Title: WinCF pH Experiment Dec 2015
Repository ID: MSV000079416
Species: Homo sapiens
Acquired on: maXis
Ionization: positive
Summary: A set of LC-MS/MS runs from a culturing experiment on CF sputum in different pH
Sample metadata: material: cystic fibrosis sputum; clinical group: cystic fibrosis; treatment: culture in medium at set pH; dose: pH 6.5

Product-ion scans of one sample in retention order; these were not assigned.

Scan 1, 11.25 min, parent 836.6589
118.082 [142]
132.100 [213]
144.115 [196]
164.014 [165]
184.070 [367]
186.127 [191]
205.110 [171]
227.960 [174]
243.153 [134]
243.941 [134]
247.143 [176]
247.184 [208]
267.303 [128]
270.158 [194]
271.109 [188]
277.205 [148]
281.248 [211]
351.168 [159]
372.114 [182]
455.136 [202]
467.308 [151]
496.252 [148]
522.592 [213]
769.619 [168]
779.489 [162]
828.771 [145]
832.656 [162]
836.663 [999]

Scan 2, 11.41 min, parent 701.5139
123.137 [70]
125.016 [90]
161.045 [109]
162.071 [121]
164.031 [81]
166.123 [84]
168.012 [92]
184.099 [999]
185.096 [64]
245.252 [79]
307.241 [78]
314.240 [62]
326.322 [64]
330.299 [62]
341.063 [73]
423.320 [70]
485.582 [72]
543.626 [62]
547.764 [101]
561.576 [100]
607.497 [72]
641.686 [68]
643.639 [92]
644.693 [75]
672.777 [67]
685.663 [78]
698.719 [114]
701.514 [927]

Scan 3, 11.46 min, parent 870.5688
124.086 [51]
125.075 [51]
125.110 [41]
150.066 [83]
151.066 [47]
162.101 [43]
162.149 [55]
165.116 [90]
165.147 [43]
166.094 [95]
166.115 [43]
183.137 [42]
203.122 [41]
205.107 [106]
205.141 [46]
206.133 [105]
207.123 [999]
208.108 [253]
208.138 [73]
208.145 [116]
209.069 [48]
209.105 [403]
210.108 [97]
210.162 [82]
212.202 [40]
213.111 [41]
685.598 [55]
866.682 [54]

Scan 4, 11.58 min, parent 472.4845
93.059 [107]
117.058 [186]
141.064 [113]
149.133 [118]
159.072 [120]
166.109 [99]
172.111 [113]
184.072 [140]
229.192 [99]
255.294 [105]
261.253 [115]
277.069 [93]
277.136 [118]
280.300 [95]
286.311 [103]
291.264 [105]
303.232 [107]
340.322 [115]
341.323 [101]
360.309 [115]
427.262 [124]
427.311 [97]
469.545 [444]
470.377 [569]
470.431 [219]
470.467 [130]
470.553 [227]
472.483 [999]

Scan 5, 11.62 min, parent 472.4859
109.098 [106]
117.065 [95]
120.986 [95]
122.093 [101]
137.065 [120]
172.114 [95]
193.082 [106]
226.031 [101]
226.252 [95]
231.210 [97]
244.267 [97]
245.125 [114]
245.264 [129]
271.096 [135]
277.211 [99]
280.291 [120]
286.308 [97]
304.119 [108]
340.322 [116]
347.135 [144]
382.344 [120]
401.390 [116]
469.540 [718]
470.330 [118]
470.374 [895]
470.456 [101]
470.553 [224]
472.487 [999]

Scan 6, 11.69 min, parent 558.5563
124.081 [247]
197.076 [130]
211.126 [128]
241.099 [121]
245.097 [128]
255.285 [209]
256.261 [114]
258.279 [119]
264.262 [116]
269.243 [140]
279.164 [142]
283.278 [109]
286.301 [123]
297.276 [107]
301.062 [114]
306.265 [112]
309.128 [190]
311.194 [154]
319.205 [109]
327.326 [138]
329.156 [169]
427.245 [114]
499.476 [154]
513.461 [128]
545.544 [114]
556.432 [130]
556.574 [123]
558.557 [999]

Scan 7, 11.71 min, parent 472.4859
105.065 [44]
124.087 [49]
144.083 [74]
149.131 [55]
172.166 [62]
173.117 [56]
180.008 [44]
195.124 [65]
226.256 [50]
243.258 [46]
265.146 [42]
271.309 [46]
273.106 [55]
276.223 [72]
287.178 [54]
331.183 [45]
429.917 [55]
433.361 [42]
437.489 [42]
465.131 [52]
469.261 [54]
469.377 [45]
469.459 [46]
469.544 [262]
470.316 [117]
470.380 [148]
470.485 [46]
472.487 [999]

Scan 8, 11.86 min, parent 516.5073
56.906 [58]
105.066 [64]
121.105 [86]
123.040 [73]
139.075 [62]
149.132 [64]
176.081 [68]
189.099 [68]
189.157 [72]
216.979 [62]
240.264 [72]
254.245 [97]
255.283 [77]
258.274 [72]
264.256 [69]
282.273 [151]
287.309 [61]
301.132 [69]
310.978 [64]
471.335 [113]
471.395 [64]
474.270 [62]
500.495 [63]
513.566 [147]
513.965 [77]
514.380 [64]
514.530 [999]
516.512 [134]

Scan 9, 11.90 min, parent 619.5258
111.122 [137]
124.083 [120]
132.100 [126]
135.001 [122]
172.072 [129]
179.103 [133]
198.964 [129]
207.170 [120]
213.066 [113]
233.188 [131]
236.127 [115]
239.146 [144]
262.079 [153]
282.281 [129]
362.270 [137]
501.322 [129]
552.447 [117]
559.508 [197]
560.507 [175]
562.495 [120]
599.570 [120]
599.704 [137]
617.485 [330]
617.506 [199]
617.514 [164]
617.581 [142]
617.793 [129]
619.526 [999]

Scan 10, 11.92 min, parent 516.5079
124.084 [132]
144.078 [105]
149.130 [62]
165.131 [81]
177.006 [60]
177.157 [98]
193.118 [68]
205.194 [74]
209.071 [91]
240.265 [90]
254.248 [70]
262.178 [76]
264.268 [60]
270.318 [81]
281.301 [76]
282.275 [68]
310.163 [93]
324.326 [87]
331.160 [155]
397.298 [70]
417.333 [93]
427.347 [73]
427.388 [98]
513.451 [68]
513.510 [125]
513.573 [104]
514.532 [999]
516.514 [221]

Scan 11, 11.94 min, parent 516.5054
95.088 [101]
98.065 [114]
99.044 [121]
120.088 [114]
123.111 [123]
153.061 [177]
177.048 [148]
194.992 [101]
200.074 [134]
207.074 [123]
229.103 [125]
240.266 [125]
249.189 [107]
254.242 [168]
271.100 [105]
283.273 [103]
286.299 [121]
315.188 [146]
317.302 [152]
469.325 [125]
470.437 [114]
475.409 [121]
493.581 [155]
496.017 [123]
501.465 [101]
513.453 [116]
513.572 [229]
514.526 [999]

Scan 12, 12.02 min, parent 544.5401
124.087 [149]
135.113 [149]
166.093 [152]
174.039 [149]
207.207 [149]
241.198 [140]
243.209 [142]
277.202 [149]
284.293 [217]
287.109 [112]
307.181 [138]
328.158 [163]
353.208 [147]
375.057 [161]
375.403 [135]
398.290 [138]
475.239 [145]
484.218 [156]
497.408 [131]
501.531 [149]
504.943 [126]
522.584 [117]
541.543 [280]
541.605 [635]
541.697 [170]
542.563 [999]
544.535 [303]
544.545 [336]

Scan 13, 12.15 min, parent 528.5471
137.130 [68]
142.124 [68]
175.144 [63]
247.021 [60]
251.118 [63]
254.069 [72]
254.282 [115]
255.289 [122]
282.314 [74]
283.313 [106]
286.311 [61]
287.314 [58]
288.309 [67]
313.305 [63]
320.083 [65]
340.388 [62]
370.339 [65]
483.391 [65]
485.395 [62]
504.518 [67]
507.563 [69]
510.564 [65]
525.477 [60]
525.587 [343]
525.727 [78]
526.537 [61]
526.579 [297]
528.548 [999]

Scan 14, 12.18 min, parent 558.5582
109.074 [85]
124.087 [80]
144.112 [103]
150.889 [101]
157.118 [104]
177.089 [110]
191.127 [111]
216.147 [80]
216.917 [85]
255.209 [88]
258.238 [95]
281.222 [101]
282.323 [106]
287.302 [106]
291.231 [87]
302.316 [106]
309.328 [94]
345.199 [113]
431.229 [94]
468.348 [106]
513.323 [122]
516.507 [244]
517.502 [182]
518.434 [88]
556.460 [101]
556.497 [92]
556.578 [255]
558.557 [999]

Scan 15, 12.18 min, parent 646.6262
110.072 [174]
111.074 [95]
124.036 [86]
124.091 [120]
126.101 [74]
153.050 [91]
169.156 [79]
176.149 [75]
180.070 [78]
248.204 [75]
252.268 [88]
262.244 [81]
264.265 [999]
264.309 [74]
274.979 [81]
282.277 [113]
283.269 [89]
407.203 [84]
411.277 [79]
433.299 [75]
508.564 [92]
522.575 [88]
536.578 [112]
538.616 [81]
632.642 [78]
643.609 [81]
644.588 [108]
646.627 [312]

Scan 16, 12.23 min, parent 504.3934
95.083 [403]
98.095 [366]
107.087 [360]
110.103 [360]
123.117 [459]
124.086 [366]
135.116 [384]
136.116 [602]
149.129 [875]
159.127 [372]
163.143 [379]
165.156 [428]
177.164 [999]
189.166 [453]
191.175 [571]
203.178 [422]
204.190 [471]
228.230 [366]
240.263 [695]
243.202 [391]
256.260 [626]
259.229 [416]
268.300 [838]
284.289 [391]
288.315 [366]
467.387 [366]
468.415 [893]
501.517 [589]

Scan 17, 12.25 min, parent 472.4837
121.097 [64]
132.094 [75]
149.021 [78]
150.095 [97]
184.103 [80]
197.074 [72]
206.186 [72]
223.131 [83]
267.077 [61]
280.221 [58]
286.307 [78]
309.127 [60]
315.154 [73]
342.087 [69]
347.246 [68]
359.108 [76]
385.206 [75]
391.159 [67]
403.091 [105]
429.300 [69]
431.350 [80]
438.410 [93]
458.541 [60]
469.426 [65]
469.516 [83]
470.331 [69]
470.441 [82]
472.482 [999]

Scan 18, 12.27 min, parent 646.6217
116.116 [80]
123.090 [75]
127.084 [96]
151.144 [74]
216.913 [72]
252.264 [131]
253.274 [70]
260.199 [69]
264.265 [999]
272.301 [92]
281.260 [76]
282.277 [107]
284.285 [71]
285.302 [79]
302.311 [74]
312.281 [74]
344.333 [70]
363.181 [74]
365.351 [82]
368.405 [83]
493.437 [80]
550.563 [69]
643.493 [98]
643.590 [109]
644.120 [102]
644.559 [102]
644.611 [111]
646.629 [397]

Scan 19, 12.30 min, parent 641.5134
102.073 [141]
121.102 [117]
122.101 [188]
134.072 [121]
135.001 [131]
159.072 [113]
166.096 [174]
176.069 [137]
217.001 [133]
243.174 [137]
252.267 [591]
264.267 [999]
265.271 [149]
282.272 [248]
306.319 [127]
337.267 [119]
362.308 [145]
363.302 [115]
392.381 [141]
522.564 [184]
536.463 [117]
538.587 [172]
582.637 [117]
603.585 [117]
621.573 [117]
624.645 [121]
639.348 [133]
641.518 [414]

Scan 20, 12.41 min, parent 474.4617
133.084 [174]
135.001 [156]
138.062 [139]
163.152 [194]
179.070 [139]
184.071 [127]
195.134 [171]
201.080 [148]
218.133 [136]
235.138 [177]
237.105 [136]
239.105 [156]
240.265 [145]
247.027 [127]
290.117 [151]
298.301 [156]
328.045 [133]
429.297 [130]
429.372 [139]
430.323 [130]
431.332 [151]
471.326 [159]
471.374 [174]
472.338 [145]
472.364 [206]
472.486 [999]
472.540 [188]
474.460 [539]

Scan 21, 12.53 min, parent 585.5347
137.065 [151]
154.053 [140]
189.010 [140]
225.120 [148]
237.142 [151]
254.277 [276]
265.094 [159]
266.276 [161]
268.298 [146]
269.297 [177]
272.302 [151]
287.311 [164]
298.312 [234]
307.306 [151]
308.296 [341]
320.336 [172]
325.318 [234]
363.178 [177]
407.275 [140]
486.403 [177]
498.268 [159]
537.513 [164]
543.572 [143]
545.553 [195]
548.529 [154]
582.585 [536]
583.577 [380]
585.532 [999]

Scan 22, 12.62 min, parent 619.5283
124.049 [214]
134.996 [173]
235.205 [151]
249.245 [242]
254.282 [166]
264.264 [242]
265.277 [185]
265.285 [261]
268.122 [160]
281.161 [179]
293.238 [267]
305.313 [220]
313.266 [251]
321.312 [160]
336.354 [182]
337.168 [182]
345.346 [195]
362.309 [192]
365.166 [188]
368.372 [201]
449.377 [163]
482.528 [166]
616.519 [204]
616.574 [377]
617.581 [257]
617.618 [179]
617.702 [185]
619.520 [999]

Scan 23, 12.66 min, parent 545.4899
123.080 [97]
132.100 [107]
134.107 [92]
166.101 [93]
194.999 [134]
252.261 [93]
258.104 [99]
264.267 [257]
265.270 [97]
279.158 [111]
282.279 [99]
283.282 [111]
293.174 [99]
295.158 [93]
308.318 [121]
367.198 [113]
380.389 [115]
381.289 [92]
472.245 [103]
475.231 [93]
498.522 [105]
526.551 [125]
530.521 [156]
542.294 [92]
542.562 [467]
543.568 [569]
543.628 [93]
545.492 [999]

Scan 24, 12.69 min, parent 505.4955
97.104 [616]
102.066 [678]
107.085 [669]
110.106 [562]
123.081 [571]
123.117 [999]
124.090 [678]
125.093 [571]
137.129 [660]
138.137 [606]
147.115 [517]
149.132 [553]
150.859 [553]
161.131 [767]
163.143 [758]
165.123 [642]
175.144 [740]
184.198 [553]
189.164 [633]
208.200 [678]
221.232 [642]
245.224 [883]
379.124 [535]
387.841 [526]
457.457 [562]
502.518 [660]
503.531 [597]
503.664 [571]

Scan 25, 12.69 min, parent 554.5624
132.992 [91]
157.077 [83]
164.888 [92]
226.249 [103]
254.281 [519]
255.281 [127]
256.254 [105]
256.275 [82]
264.265 [107]
268.302 [155]
269.303 [154]
282.311 [647]
283.314 [263]
285.296 [97]
298.306 [166]
464.513 [140]
492.546 [208]
493.555 [200]
494.565 [319]
495.570 [104]
506.557 [305]
534.551 [104]
535.564 [95]
551.620 [178]
552.506 [98]
552.554 [90]
552.620 [183]
554.561 [999]

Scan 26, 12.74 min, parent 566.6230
111.117 [96]
224.248 [104]
226.260 [102]
240.268 [93]
252.267 [192]
254.285 [293]
264.267 [999]
265.270 [321]
268.293 [188]
270.281 [113]
282.279 [356]
282.314 [483]
283.285 [120]
283.316 [164]
284.291 [206]
284.328 [101]
308.292 [146]
311.296 [194]
464.521 [102]
520.579 [333]
521.585 [168]
522.556 [102]
524.595 [97]
548.589 [136]
560.567 [97]
564.516 [381]
564.637 [439]
566.623 [299]

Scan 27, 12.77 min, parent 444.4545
102.091 [96]
123.081 [100]
183.134 [75]
195.096 [78]
198.997 [59]
223.159 [91]
232.097 [84]
254.282 [57]
258.183 [84]
269.299 [57]
275.262 [80]
316.197 [94]
319.145 [78]
321.194 [61]
343.163 [91]
361.143 [66]
365.185 [85]
383.267 [73]
386.316 [91]
389.280 [61]
401.339 [100]
402.255 [89]
428.384 [103]
442.162 [66]
442.241 [85]
442.312 [77]
442.430 [64]
444.455 [999]

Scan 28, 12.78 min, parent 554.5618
124.087 [186]
226.246 [111]
252.976 [98]
254.282 [709]
255.282 [141]
264.259 [99]
268.298 [437]
282.311 [882]
283.314 [447]
284.310 [90]
286.306 [95]
296.324 [150]
297.333 [113]
299.321 [90]
464.514 [123]
465.526 [88]
492.551 [164]
493.548 [244]
494.565 [307]
506.561 [291]
507.554 [172]
521.574 [140]
535.565 [127]
551.593 [184]
551.630 [215]
552.557 [101]
552.600 [169]
554.563 [999]

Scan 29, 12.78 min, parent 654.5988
95.088 [80]
116.068 [86]
132.100 [999]
135.079 [92]
135.116 [98]
155.105 [85]
163.146 [80]
172.126 [80]
199.173 [98]
207.118 [83]
230.985 [89]
245.221 [95]
252.267 [169]
263.231 [122]
264.261 [502]
265.268 [154]
280.264 [83]
282.270 [87]
282.338 [93]
283.279 [205]
284.287 [113]
285.292 [85]
286.303 [96]
313.269 [82]
461.453 [108]
471.461 [82]
522.555 [87]
634.619 [85]

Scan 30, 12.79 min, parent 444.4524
97.066 [116]
123.076 [72]
151.071 [82]
158.150 [247]
159.112 [70]
180.109 [52]
181.084 [122]
215.060 [64]
224.199 [98]
261.245 [86]
295.078 [106]
304.142 [100]
323.277 [92]
329.238 [66]
341.275 [76]
385.221 [68]
399.281 [142]
401.214 [86]
429.411 [90]
442.356 [68]
444.458 [999]

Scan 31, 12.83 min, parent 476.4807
124.082 [95]
132.095 [113]
166.096 [97]
173.114 [97]
198.221 [113]
199.219 [139]
211.037 [153]
225.216 [116]
226.244 [102]
239.263 [120]
252.229 [102]
256.255 [134]
279.125 [139]
281.151 [104]
282.102 [125]
283.215 [166]
284.304 [141]
322.196 [109]
337.285 [97]
343.215 [120]
359.226 [123]
379.211 [102]
407.171 [97]
449.487 [97]
472.794 [111]
473.465 [123]
473.503 [120]
476.480 [999]

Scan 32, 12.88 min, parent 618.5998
97.106 [169]
113.073 [105]
139.111 [105]
149.116 [113]
206.899 [141]
229.075 [139]
241.016 [107]
247.200 [145]
256.261 [139]
264.266 [179]
278.242 [95]
282.278 [113]
297.283 [113]
305.049 [115]
324.334 [107]
333.270 [101]
347.078 [137]
349.222 [109]
352.365 [101]
494.574 [119]
579.532 [109]
588.612 [97]
599.592 [97]
615.575 [141]
615.636 [115]
616.524 [133]
616.580 [195]
618.598 [999]

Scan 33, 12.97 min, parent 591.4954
163.107 [113]
263.133 [166]
270.273 [127]
280.302 [143]
281.311 [111]
282.319 [120]
284.296 [183]
284.347 [136]
295.131 [113]
298.333 [118]
306.307 [130]
307.272 [116]
307.317 [111]
308.298 [363]
309.289 [123]
323.167 [162]
326.316 [118]
327.323 [150]
330.160 [120]
351.331 [136]
494.564 [113]
531.432 [127]
550.584 [123]
588.528 [282]
588.570 [153]
589.388 [206]
589.528 [162]
591.496 [999]

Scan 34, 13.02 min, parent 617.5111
116.067 [128]
124.085 [145]
158.043 [122]
222.948 [109]
259.117 [124]
263.926 [111]
268.295 [111]
270.968 [124]
277.168 [122]
282.275 [109]
288.330 [137]
343.255 [117]
350.333 [135]
351.365 [117]
375.249 [113]
397.104 [145]
399.286 [124]
480.506 [117]
494.569 [143]
495.565 [137]
517.433 [135]
542.576 [117]
557.444 [126]
588.409 [117]
614.555 [113]
615.453 [156]
615.572 [171]
617.510 [999]

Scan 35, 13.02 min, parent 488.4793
109.076 [124]
110.068 [126]
123.041 [99]
124.086 [122]
132.106 [149]
133.102 [149]
150.103 [106]
151.099 [108]
158.962 [137]
183.059 [110]
190.119 [122]
222.987 [115]
225.102 [158]
247.246 [99]
255.285 [119]
256.286 [126]
258.285 [140]
287.311 [97]
291.230 [115]
304.199 [97]
315.042 [169]
317.145 [140]
338.293 [117]
383.375 [160]
388.315 [101]
461.485 [97]
467.560 [158]
486.502 [999]

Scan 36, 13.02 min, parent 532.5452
96.090 [150]
121.065 [155]
155.105 [131]
158.964 [114]
168.103 [136]
176.061 [119]
207.016 [117]
223.183 [117]
235.236 [124]
239.265 [143]
256.267 [152]
268.298 [117]
275.130 [188]
278.268 [131]
283.258 [159]
384.143 [117]
401.136 [136]
438.470 [126]
467.225 [124]
484.370 [124]
486.403 [133]
487.381 [150]
489.482 [257]
512.532 [131]
529.349 [128]
529.546 [155]
530.411 [126]
532.540 [999]

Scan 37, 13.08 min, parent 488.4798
109.062 [130]
111.112 [128]
125.090 [125]
131.072 [154]
138.140 [162]
149.012 [97]
161.135 [97]
168.170 [99]
183.095 [123]
183.178 [136]
217.078 [112]
236.996 [104]
240.267 [141]
254.251 [115]
270.309 [158]
275.230 [104]
286.316 [166]
288.324 [112]
295.149 [141]
373.230 [108]
447.333 [119]
448.073 [108]
485.344 [119]
485.534 [99]
486.335 [128]
486.365 [182]
486.503 [999]
488.482 [368]

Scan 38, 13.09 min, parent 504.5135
97.106 [70]
123.112 [62]
155.007 [68]
176.062 [61]
184.980 [62]
192.005 [68]
242.918 [60]
254.281 [71]
256.264 [101]
264.259 [67]
266.248 [59]
284.281 [58]
286.306 [59]
301.146 [89]
302.286 [61]
347.175 [59]
351.161 [63]
442.393 [61]
443.226 [57]
449.358 [73]
460.343 [67]
466.500 [92]
501.527 [133]
502.344 [65]
502.423 [55]
502.471 [122]
502.517 [135]
504.514 [999]

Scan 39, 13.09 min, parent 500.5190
148.981 [48]
152.105 [48]
158.970 [49]
175.137 [72]
197.073 [45]
203.142 [44]
205.102 [50]
210.221 [55]
223.095 [47]
245.268 [49]
249.107 [64]
254.281 [75]
255.168 [67]
255.282 [45]
256.292 [53]
268.295 [70]
269.298 [49]
309.178 [46]
332.353 [49]
406.398 [45]
410.223 [51]
416.195 [50]
458.425 [54]
495.589 [50]
496.580 [93]
497.576 [689]
498.572 [182]
500.518 [999]

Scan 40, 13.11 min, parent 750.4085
184.071 [272]
185.992 [63]
205.110 [57]
247.206 [53]
317.207 [52]
336.363 [70]
428.348 [67]
466.491 [355]
467.682 [63]
468.494 [116]
482.532 [95]
494.570 [227]
495.570 [55]
522.131 [73]
524.559 [64]
617.510 [57]
690.621 [69]
709.381 [999]
710.382 [475]
711.382 [461]
712.389 [206]
746.857 [101]
747.636 [55]
747.655 [54]
747.858 [94]
748.520 [76]
748.615 [77]
748.843 [62]

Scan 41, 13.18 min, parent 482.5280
125.078 [29]
156.083 [26]
165.113 [25]
226.251 [58]
230.246 [49]
240.267 [66]
241.275 [25]
242.282 [25]
254.282 [358]
256.264 [24]
258.276 [115]
259.276 [50]
265.249 [31]
273.185 [26]
280.298 [25]
282.310 [49]
286.302 [56]
314.351 [31]
332.262 [37]
339.283 [26]
341.412 [32]
393.051 [27]
396.210 [26]
442.066 [26]
464.518 [122]
465.523 [59]
480.545 [43]
482.529 [999]

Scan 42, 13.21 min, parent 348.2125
124.086 [91]
148.085 [774]
149.093 [130]
159.117 [111]
164.121 [90]
165.118 [116]
173.122 [91]
174.097 [93]
189.110 [106]
190.097 [215]
191.085 [113]
201.103 [100]
206.139 [162]
209.164 [95]
212.999 [93]
230.138 [999]
231.139 [535]
233.097 [90]
233.119 [111]
236.112 [100]
242.868 [90]
246.138 [222]
248.145 [243]
278.083 [93]
288.117 [97]
307.153 [95]
322.171 [100]
332.146 [90]

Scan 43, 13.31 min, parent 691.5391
121.097 [131]
142.023 [103]
184.069 [153]
185.068 [136]
276.276 [105]
278.995 [88]
284.256 [88]
292.296 [92]
312.293 [101]
312.841 [84]
325.168 [103]
365.086 [97]
389.064 [95]
412.749 [112]
425.302 [88]
431.170 [84]
496.560 [93]
507.828 [144]
509.477 [114]
535.449 [90]
548.473 [110]
550.515 [999]
551.522 [514]
551.629 [108]
552.475 [106]
552.532 [153]
552.662 [118]
553.531 [97]

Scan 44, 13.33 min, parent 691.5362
142.019 [111]
164.116 [89]
165.167 [118]
171.147 [99]
184.071 [241]
185.074 [95]
186.076 [126]
270.173 [116]
279.035 [116]
284.298 [124]
291.094 [111]
308.283 [93]
318.875 [91]
326.314 [120]
327.308 [134]
352.842 [85]
370.913 [87]
398.286 [99]
427.134 [103]
459.203 [103]
516.665 [89]
521.892 [91]
550.515 [999]
551.524 [341]
552.539 [87]
553.552 [140]
566.823 [105]
630.621 [87]

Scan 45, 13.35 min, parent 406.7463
151.147 [83]
163.018 [81]
184.074 [705]
185.073 [103]
195.947 [97]
204.882 [86]
251.122 [95]
258.890 [86]
264.267 [338]
267.930 [121]
284.139 [90]
290.000 [114]
307.132 [108]
309.383 [87]
311.196 [93]
312.039 [83]
333.148 [136]
333.251 [132]
334.162 [90]
335.164 [999]
336.165 [317]
342.158 [85]
347.188 [92]
353.165 [95]
366.752 [82]
376.266 [121]
386.273 [97]
394.301 [82]

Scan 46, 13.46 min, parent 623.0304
133.086 [734]
220.931 [670]
268.953 [734]
300.914 [563]
302.029 [489]
318.918 [468]
329.069 [468]
381.207 [468]
395.885 [723]
404.343 [510]
413.978 [510]
421.740 [553]
440.737 [478]
448.118 [595]
449.819 [478]
453.821 [712]
455.292 [542]
462.121 [691]
462.947 [489]
465.963 [489]
486.859 [457]
506.991 [595]
533.281 [532]
540.009 [786]
558.862 [574]
571.519 [489]
574.932 [595]
623.027 [999]

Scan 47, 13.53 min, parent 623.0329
112.054 [554]
235.010 [503]
246.912 [474]
294.810 [365]
308.042 [343]
312.082 [357]
354.045 [408]
357.236 [452]
367.137 [401]
374.044 [423]
379.915 [430]
386.910 [452]
415.958 [430]
438.890 [365]
451.474 [503]
454.902 [459]
457.721 [540]
459.829 [357]
460.341 [365]
460.708 [343]
462.904 [438]
477.986 [343]
489.934 [357]
490.766 [350]
490.821 [379]
540.008 [999]
558.017 [569]
623.031 [926]
